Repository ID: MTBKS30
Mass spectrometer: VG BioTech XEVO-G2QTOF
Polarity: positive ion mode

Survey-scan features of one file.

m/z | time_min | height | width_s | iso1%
165.982 | 9.50 | 1.2e2 | 2 | -
190.961 | 9.51 | 1.8e2 | 2 | -
149.932 | 9.51 | 1.5e2 | 1 | -
223.990 | 9.51 | 3.3e2 | 2 | -
91.504 | 9.51 | 2.9e2 | 4 | -
131.535 | 9.51 | 1.8e2 | 2 | -
106.087 | 9.51 | 1.7e2 | 3 | -
290.611 | 9.51 | 1.2e2 | 1 | -
90.510 | 9.52 | 2.7e2 | 1 | -
140.995 | 9.52 | 2.3e2 | 4 | -
153.958 | 9.52 | 1.3e2 | 1 | -
113.017 | 9.52 | 3.3e2 | 7 | -
141.983 | 9.52 | 2.6e2 | 7 | -
110.019 | 9.52 | 1.5e2 | 4 | -
279.227 | 9.53 | 2.3e2 | 4 | -
156.995 | 9.53 | 2.2e2 | 2 | -
130.047 | 9.53 | 1.9e2 | 4 | -
102.034 | 9.53 | 1.4e2 | 2 | -
182.961 | 9.53 | 1.2e2 | 6 | -
223.987 | 9.56 | 2.2e2 | 6 | -
156.990 | 9.56 | 1.4e2 | 3 | -
132.530 | 9.56 | 1.3e2 | 5 | -
112.519 | 9.56 | 3.2e2 | 4 | -
171.147 | 9.56 | 1.9e2 | 1 | -
241.215 | 9.56 | 1.3e2 | 4 | -
290.617 | 9.57 | 1.6e2 | 2 | -
149.930 | 9.57 | 1.6e2 | 7 | -
195.994 | 9.57 | 1.6e2 | 6 | -
163.040 | 9.58 | 2.6e2 | 7 | -
106.085 | 9.58 | 1.7e2 | 1 | -
188.953 | 9.58 | 1.7e2 | 6 | -
151.037 | 9.58 | 1.2e2 | 1 | -
354.403 | 9.59 | 3.4e2 | 1 | -
297.239 | 9.59 | 1.3e2 | 3 | -
279.236 | 9.59 | 2.2e2 | 4 | -
290.610 | 9.59 | 1.9e2 | 3 | -
353.204 | 9.59 | 1.5e2 | 1 | -
186.981 | 9.60 | 4.2e2 | 7 | -
163.036 | 9.60 | 2.1e2 | 2 | -
148.061 | 9.60 | 1.8e2 | 2 | -
465.270 | 9.60 | 1.3e2 | 3 | -
140.992 | 9.60 | 2.2e2 | 3 | -
188.960 | 9.60 | 2.0e2 | 2 | -
94.047 | 9.60 | 1.8e2 | 3 | -
91.500 | 9.60 | 2.6e2 | 2 | -
465.262 | 9.60 | 2.2e2 | 7 | -
355.410 | 9.60 | 2.1e2 | 4 | -
182.958 | 9.61 | 1.2e2 | 2 | -
147.930 | 9.61 | 2.9e2 | 10 | -
130.053 | 9.61 | 2.3e2 | 1 | -
99.510 | 9.61 | 1.5e2 | 2 | -
174.958 | 9.61 | 1.2e2 | 3 | -
158.960 | 9.61 | 2.3e2 | 3 | -
130.050 | 9.63 | 3.6e2 | 12 | -
255.228 | 9.63 | 3.2e2 | 1 | -
147.934 | 9.63 | 1.4e2 | 4 | -
449.104 | 9.63 | 1.3e2 | 3 | -
140.997 | 9.64 | 2.2e2 | 5 | -
223.985 | 9.64 | 2.1e2 | 1 | -
85.076 | 9.64 | 1.7e2 | 5 | -
110.019 | 9.65 | 3.1e2 | 1 | -
131.532 | 9.65 | 2.5e2 | 2 | -
141.985 | 9.65 | 2.3e2 | 2 | -
255.231 | 9.66 | 4.4e2 | 4 | -
142.120 | 9.66 | 2.2e2 | 3 | -
188.955 | 9.66 | 2.0e2 | 2 | -
223.992 | 9.66 | 1.8e2 | 3 | -
109.520 | 9.66 | 1.5e2 | 2 | -
279.231 | 9.67 | 2.4e2 | 6 | -
143.957 | 9.67 | 1.4e2 | 6 | -
113.016 | 9.67 | 3.5e2 | 4 | -
281.247 | 9.68 | 1.8e2 | 1 | -
114.016 | 9.68 | 1.5e2 | 2 | -
140.992 | 9.68 | 1.4e2 | 1 | -
312.260 | 9.68 | 1.3e2 | 1 | -
160.984 | 9.68 | 1.2e2 | 3 | -
142.124 | 9.69 | 1.5e2 | 3 | -
251.132 | 9.69 | 1.6e2 | 2 | -
354.406 | 9.71 | 3.8e2 | 3 | 20
190.954 | 9.71 | 1.9e2 | 2 | -
465.260 | 9.71 | 1.7e2 | 3 | -
158.001 | 9.71 | 1.4e2 | 4 | -
355.106 | 9.71 | 1.3e2 | 3 | -
353.086 | 9.71 | 1.2e2 | 5 | -
147.075 | 9.71 | 1.9e2 | 2 | -
297.240 | 9.71 | 1.5e2 | 7 | -
91.505 | 9.74 | 2.2e2 | 3 | -
284.911 | 9.74 | 1.8e2 | 4 | -
251.142 | 9.74 | 1.2e2 | 3 | -
148.060 | 9.74 | 2.3e2 | 5 | -
141.982 | 9.74 | 2.7e2 | 5 | -
188.960 | 9.75 | 2.1e2 | 3 | -
171.146 | 9.75 | 1.7e2 | 1 | -
158.965 | 9.75 | 1.9e2 | 2 | -
279.237 | 9.75 | 1.7e2 | 3 | -
156.991 | 9.76 | 2.6e2 | 5 | -
163.038 | 9.76 | 3.7e2 | 7 | -
140.994 | 9.76 | 2.5e2 | 4 | -
158.960 | 9.76 | 2.0e2 | 2 | -
182.962 | 9.76 | 1.7e2 | 6 | -
142.123 | 9.76 | 1.5e2 | 1 | -
149.930 | 9.77 | 1.7e2 | 3 | -
283.262 | 9.77 | 1.2e2 | 3 | -
113.016 | 9.77 | 3.8e2 | 2 | -
91.503 | 9.78 | 3.6e2 | 2 | -
279.229 | 9.78 | 1.9e2 | 2 | -
195.995 | 9.78 | 1.5e2 | 2 | -
151.035 | 9.78 | 1.5e2 | 3 | -
85.078 | 9.78 | 1.8e2 | 1 | -
142.120 | 9.78 | 1.5e2 | 2 | -
131.532 | 9.79 | 2.6e2 | 7 | -
143.960 | 9.79 | 1.4e2 | 3 | -
227.198 | 9.79 | 1.3e2 | 1 | -
311.246 | 9.80 | 1.4e2 | 2 | -
99.512 | 9.80 | 1.3e2 | 3 | -
130.048 | 9.80 | 2.1e2 | 6 | -
112.519 | 9.80 | 4.0e2 | 2 | -
279.230 | 9.80 | 1.6e2 | 2 | -
782.560 | 9.80 | 1.2e2 | 2 | -
94.045 | 9.81 | 2.3e2 | 3 | -
141.984 | 9.81 | 2.2e2 | 1 | -
251.138 | 9.81 | 1.6e2 | 4 | -
132.531 | 9.81 | 1.4e2 | 3 | -
147.933 | 9.81 | 1.8e2 | 3 | -
277.179 | 9.81 | 1.4e2 | 2 | -
251.132 | 9.81 | 1.2e2 | 1 | -
110.022 | 9.81 | 1.2e2 | 3 | -
101.070 | 9.81 | 1.6e2 | 6 | -
195.992 | 9.81 | 1.2e2 | 2 | -
160.980 | 9.82 | 1.5e2 | 2 | -
186.984 | 9.82 | 2.8e2 | 2 | -
279.234 | 9.83 | 3.4e2 | 2 | -
284.913 | 9.83 | 1.6e2 | 1 | -
335.200 | 9.83 | 1.4e2 | 3 | -
141.988 | 9.83 | 1.9e2 | 1 | -
85.075 | 9.83 | 1.8e2 | 2 | -
497.335 | 9.83 | 2.0e2 | 2 | -
141.981 | 9.83 | 1.7e2 | 3 | -
186.981 | 9.84 | 4.2e2 | 9 | -
454.297 | 9.84 | 3.5e2 | 2 | -
94.046 | 9.84 | 2.0e2 | 1 | -
251.142 | 9.84 | 1.3e2 | 3 | -
281.248 | 9.84 | 2.1e2 | 5 | -
149.930 | 9.84 | 2.0e2 | 5 | -
140.997 | 9.84 | 1.9e2 | 8 | -
91.507 | 9.85 | 1.7e2 | 1 | -
281.254 | 9.85 | 1.8e2 | 2 | -
121.064 | 9.85 | 1.5e2 | 1 | -
114.015 | 9.86 | 1.3e2 | 4 | -
255.230 | 9.86 | 4.0e2 | 7 | -
782.577 | 9.86 | 1.3e2 | 6 | -
497.353 | 9.86 | 2.3e2 | 2 | -
160.981 | 9.86 | 1.6e2 | 1 | -
165.983 | 9.87 | 1.4e2 | 4 | -
335.194 | 9.87 | 1.3e2 | 3 | -
163.039 | 9.88 | 3.3e2 | 2 | -
131.532 | 9.88 | 2.5e2 | 2 | -
284.911 | 9.88 | 2.2e2 | 4 | -
148.058 | 9.88 | 1.5e2 | 4 | -
223.992 | 9.91 | 2.3e2 | 5 | -
110.020 | 9.91 | 1.9e2 | 5 | -
251.137 | 9.91 | 1.7e2 | 2 | -
188.961 | 9.91 | 1.7e2 | 3 | -
279.232 | 9.91 | 2.7e2 | 3 | -
156.989 | 9.91 | 2.4e2 | 3 | -
94.044 | 9.91 | 2.0e2 | 4 | -
142.123 | 9.91 | 1.9e2 | 5 | -
188.956 | 9.92 | 2.8e2 | 4 | -
101.069 | 9.93 | 1.5e2 | 3 | -
354.414 | 9.93 | 1.8e2 | 4 | -
163.035 | 9.93 | 1.8e2 | 1 | -
160.098 | 9.93 | 1.4e2 | 1 | -
182.960 | 9.94 | 2.4e2 | 5 | -
106.084 | 9.94 | 1.8e2 | 2 | -
311.254 | 9.94 | 1.3e2 | 1 | -
156.992 | 9.95 | 1.8e2 | 1 | -
151.036 | 9.95 | 2.1e2 | 1 | -
160.984 | 9.95 | 1.8e2 | 4 | -
171.149 | 9.95 | 1.7e2 | 4 | -
281.247 | 9.95 | 1.8e2 | 1 | -
355.104 | 9.95 | 1.3e2 | 4 | -
102.127 | 9.96 | 1.3e2 | 2 | -
109.520 | 9.96 | 1.3e2 | 1 | -
102.033 | 9.96 | 1.2e2 | 2 | -
281.252 | 9.97 | 2.6e2 | 1 | -
132.527 | 9.97 | 1.3e2 | 2 | -
449.108 | 9.97 | 1.7e2 | 4 | -
147.075 | 9.97 | 1.6e2 | 2 | -
185.985 | 9.98 | 1.2e2 | 3 | -
186.983 | 9.98 | 4.2e2 | 3 | -
131.533 | 9.98 | 3.6e2 | 3 | -
255.233 | 9.99 | 2.7e2 | 8 | -
188.956 | 9.99 | 2.3e2 | 1 | -
195.990 | 9.99 | 1.2e2 | 2 | -
223.988 | 9.99 | 2.6e2 | 2 | -
142.122 | 9.99 | 1.7e2 | 4 | -
132.529 | 9.99 | 1.3e2 | 2 | -
279.230 | 10.00 | 2.3e2 | 2 | -
148.062 | 10.00 | 2.3e2 | 2 | -
99.079 | 10.00 | 1.5e2 | 2 | -
106.086 | 10.00 | 1.4e2 | 4 | -
94.045 | 10.01 | 1.8e2 | 7 | -
112.518 | 10.01 | 4.1e2 | 2 | -
186.986 | 10.01 | 1.7e2 | 2 | -
110.019 | 10.01 | 1.6e2 | 5 | -
91.504 | 10.02 | 3.0e2 | 8 | -
114.015 | 10.02 | 2.0e2 | 1 | -
102.129 | 10.02 | 1.3e2 | 3 | -
297.240 | 10.02 | 1.3e2 | 1 | -
251.135 | 10.02 | 1.3e2 | 2 | -
121.064 | 10.02 | 1.2e2 | 3 | -
101.072 | 10.03 | 2.1e2 | 3 | -
147.076 | 10.03 | 1.2e2 | 5 | -
283.264 | 10.03 | 3.0e2 | 5 | -
158.959 | 10.03 | 1.5e2 | 2 | -
156.990 | 10.04 | 2.6e2 | 11 | -
91.007 | 10.04 | 1.6e2 | 1 | -
176.094 | 10.04 | 1.6e2 | 2 | -
195.988 | 10.04 | 1.3e2 | 2 | -
109.521 | 10.05 | 1.3e2 | 3 | -
165.984 | 10.06 | 1.3e2 | 5 | -
115.962 | 10.06 | 1.3e2 | 3 | -
190.960 | 10.08 | 1.9e2 | 5 | -
286.908 | 10.08 | 1.2e2 | 3 | -
102.035 | 10.08 | 1.2e2 | 3 | -
163.039 | 10.09 | 4.2e2 | 3 | -
284.907 | 10.09 | 2.8e2 | 3 | -
132.531 | 10.09 | 2.0e2 | 2 | -
140.991 | 10.09 | 1.8e2 | 7 | -
279.235 | 10.09 | 1.4e2 | 3 | -
148.059 | 10.09 | 2.4e2 | 9 | -
160.983 | 10.09 | 2.0e2 | 4 | -
449.107 | 10.09 | 1.5e2 | 6 | -
782.568 | 10.10 | 2.3e2 | 7 | -
205.089 | 10.10 | 1.8e2 | 4 | -
317.117 | 10.10 | 2.2e2 | 4 | -
109.523 | 10.10 | 1.2e2 | 2 | -
99.512 | 10.11 | 2.0e2 | 2 | -
147.078 | 10.11 | 1.5e2 | 2 | -
142.123 | 10.11 | 2.1e2 | 7 | -
85.077 | 10.11 | 2.0e2 | 5 | -
188.962 | 10.12 | 1.5e2 | 4 | -
176.090 | 10.12 | 2.1e2 | 3 | -
354.412 | 10.12 | 1.9e2 | 4 | -
171.150 | 10.12 | 1.5e2 | 6 | -
101.070 | 10.13 | 1.7e2 | 3 | -
91.507 | 10.13 | 2.1e2 | 2 | -
284.912 | 10.13 | 1.8e2 | 2 | -
279.153 | 10.14 | 2.0e2 | 2 | -
782.550 | 10.15 | 2.1e2 | 3 | -
251.135 | 10.15 | 1.5e2 | 1 | -
141.982 | 10.15 | 3.4e2 | 4 | -
158.985 | 10.15 | 1.4e2 | 2 | -
188.953 | 10.16 | 1.5e2 | 2 | -
195.994 | 10.16 | 1.9e2 | 5 | -
99.513 | 10.16 | 1.3e2 | 3 | -
283.261 | 10.17 | 4.1e2 | 2 | 26
251.142 | 10.17 | 1.9e2 | 1 | -
153.959 | 10.17 | 1.3e2 | 3 | -
149.928 | 10.17 | 2.2e2 | 2 | -
190.957 | 10.18 | 2.2e2 | 2 | -
256.914 | 10.18 | 1.8e2 | 2 | -
255.229 | 10.18 | 1.7e2 | 4 | -
160.984 | 10.18 | 1.2e2 | 3 | -
140.996 | 10.19 | 3.3e2 | 2 | -
147.076 | 10.19 | 1.9e2 | 1 | -
153.130 | 10.19 | 1.8e2 | 2 | -
106.085 | 10.19 | 1.2e2 | 2 | -
782.580 | 10.19 | 2.2e2 | 5 | -
141.000 | 10.19 | 2.3e2 | 1 | -
186.986 | 10.20 | 2.4e2 | 2 | -
143.958 | 10.20 | 1.7e2 | 1 | -
149.025 | 10.20 | 1.5e2 | 1 | -
141.983 | 10.21 | 3.5e2 | 4 | -
297.243 | 10.21 | 1.4e2 | 1 | -
169.086 | 10.21 | 1.4e2 | 1 | -
381.076 | 10.21 | 1.3e2 | 5 | -
110.019 | 10.21 | 2.0e2 | 1 | -
149.019 | 10.21 | 1.7e2 | 3 | -
131.533 | 10.22 | 2.8e2 | 4 | -
142.124 | 10.22 | 2.1e2 | 4 | -
85.075 | 10.22 | 1.7e2 | 4 | -
185.986 | 10.22 | 1.4e2 | 4 | -
91.500 | 10.22 | 1.3e2 | 1 | -
186.979 | 10.23 | 4.2e2 | 4 | -
163.038 | 10.23 | 3.6e2 | 4 | -
182.961 | 10.23 | 2.5e2 | 3 | -
91.507 | 10.23 | 1.4e2 | 1 | -
94.044 | 10.25 | 3.6e2 | 3 | -
147.934 | 10.25 | 1.9e2 | 6 | -
94.545 | 10.25 | 1.8e2 | 4 | -
281.243 | 10.25 | 1.8e2 | 2 | -
147.072 | 10.25 | 1.3e2 | 3 | -
171.149 | 10.26 | 2.7e2 | 2 | -
178.991 | 10.26 | 1.8e2 | 5 | -
149.930 | 10.26 | 1.6e2 | 2 | -
160.984 | 10.26 | 1.4e2 | 5 | -
110.022 | 10.26 | 1.3e2 | 2 | -
106.084 | 10.27 | 2.5e2 | 1 | -
91.507 | 10.27 | 2.3e2 | 1 | -
85.077 | 10.27 | 1.9e2 | 6 | -
142.119 | 10.27 | 1.8e2 | 3 | -
381.082 | 10.27 | 1.6e2 | 4 | -
255.232 | 10.27 | 1.6e2 | 3 | -
109.521 | 10.27 | 1.3e2 | 1 | -
186.983 | 10.27 | 3.3e2 | 4 | -
156.990 | 10.27 | 2.2e2 | 7 | -
255.227 | 10.27 | 1.3e2 | 3 | -
149.924 | 10.27 | 1.2e2 | 2 | -
186.987 | 10.28 | 1.9e2 | 3 | -
140.999 | 10.28 | 1.7e2 | 4 | -
782.587 | 10.28 | 1.2e2 | 1 | -
113.013 | 10.28 | 2.0e2 | 1 | -
130.053 | 10.28 | 1.5e2 | 2 | -
102.127 | 10.28 | 1.3e2 | 4 | -
131.529 | 10.29 | 1.3e2 | 1 | -
195.990 | 10.29 | 1.6e2 | 6 | -
139.981 | 10.29 | 3.4e2 | 2 | -
110.019 | 10.29 | 2.0e2 | 3 | -
449.107 | 10.29 | 1.2e2 | 2 | -
149.936 | 10.30 | 1.6e2 | 2 | -
188.960 | 10.31 | 2.0e2 | 1 | -
268.081 | 10.31 | 1.8e2 | 2 | -
149.025 | 10.31 | 1.6e2 | 3 | -
148.060 | 10.31 | 2.9e2 | 4 | -
281.249 | 10.31 | 1.4e2 | 3 | -
94.045 | 10.32 | 2.3e2 | 3 | -
101.069 | 10.32 | 1.7e2 | 2 | -
147.931 | 10.33 | 1.9e2 | 4 | -
142.120 | 10.33 | 1.8e2 | 8 | -
182.956 | 10.33 | 1.3e2 | 2 | -
153.129 | 10.33 | 1.3e2 | 2 | -
163.041 | 10.33 | 2.3e2 | 1 | -
195.993 | 10.34 | 1.4e2 | 1 | -
171.146 | 10.34 | 1.3e2 | 4 | -
91.504 | 10.34 | 3.1e2 | 4 | -
147.074 | 10.35 | 1.6e2 | 3 | -
186.978 | 10.35 | 2.2e2 | 2 | -
106.085 | 10.35 | 1.5e2 | 2 | -
321.214 | 10.36 | 1.9e2 | 1 | -
279.232 | 10.36 | 1.5e2 | 1 | -
355.095 | 10.36 | 1.3e2 | 3 | -
381.072 | 10.36 | 1.3e2 | 5 | -
91.499 | 10.37 | 2.7e2 | 1 | -
783.555 | 10.37 | 1.3e2 | 3 | -
297.241 | 10.37 | 1.2e2 | 2 | -
241.213 | 10.37 | 1.4e2 | 1 | -
328.322 | 10.37 | 1.2e2 | 3 | -
284.908 | 10.37 | 1.7e2 | 1 | -
223.985 | 10.38 | 3.9e2 | 3 | -
782.549 | 10.38 | 2.3e2 | 2 | -
160.984 | 10.38 | 1.2e2 | 2 | -
188.958 | 10.38 | 2.4e2 | 8 | -
114.016 | 10.38 | 1.4e2 | 7 | -
186.974 | 10.39 | 2.5e2 | 1 | -
284.269 | 10.39 | 1.8e2 | 1 | -
355.100 | 10.39 | 2.0e2 | 5 | -
283.250 | 10.39 | 1.7e2 | 3 | -
279.234 | 10.39 | 1.2e2 | 3 | -
99.511 | 10.40 | 1.9e2 | 3 | -
182.967 | 10.40 | 1.8e2 | 2 | -
178.991 | 10.40 | 1.4e2 | 5 | -
153.128 | 10.40 | 1.4e2 | 2 | -
121.063 | 10.40 | 1.2e2 | 4 | -
169.086 | 10.40 | 1.2e2 | 3 | -
156.993 | 10.41 | 2.3e2 | 2 | -
94.047 | 10.43 | 1.2e2 | 4 | -
186.984 | 10.44 | 4.0e2 | 5 | -
284.911 | 10.44 | 3.6e2 | 3 | -
255.234 | 10.44 | 2.4e2 | 2 | -
190.958 | 10.44 | 2.3e2 | 4 | -
149.928 | 10.44 | 1.6e2 | 3 | -
286.906 | 10.44 | 1.3e2 | 4 | -
284.908 | 10.44 | 3.8e2 | 2 | -
158.963 | 10.44 | 1.5e2 | 3 | -
782.562 | 10.45 | 3.9e2 | 1 | -
171.147 | 10.45 | 1.9e2 | 4 | -
313.275 | 10.45 | 1.7e2 | 2 | -
140.998 | 10.45 | 1.5e2 | 3 | -
151.037 | 10.45 | 1.5e2 | 1 | -
267.266 | 10.45 | 2.1e2 | 1 | -
140.992 | 10.45 | 2.5e2 | 2 | -
190.954 | 10.45 | 1.6e2 | 2 | -
142.988 | 10.45 | 1.2e2 | 2 | -
141.986 | 10.46 | 2.7e2 | 2 | -
783.591 | 10.46 | 1.5e2 | 1 | -
173.131 | 10.47 | 4.1e2 | 3 | -
267.267 | 10.47 | 2.2e2 | 2 | -
156.991 | 10.47 | 2.0e2 | 2 | -
85.078 | 10.47 | 1.9e2 | 4 | -
149.023 | 10.47 | 1.5e2 | 3 | -
149.935 | 10.48 | 1.7e2 | 4 | -
256.918 | 10.48 | 1.3e2 | 2 | -
255.213 | 10.48 | 3.4e2 | 5 | -
186.973 | 10.48 | 1.9e2 | 2 | -
160.985 | 10.48 | 1.7e2 | 1 | -
353.084 | 10.48 | 1.4e2 | 2 | -
449.119 | 10.48 | 1.2e2 | 2 | -
284.263 | 10.49 | 2.2e2 | 2 | -
297.236 | 10.49 | 1.5e2 | 4 | -
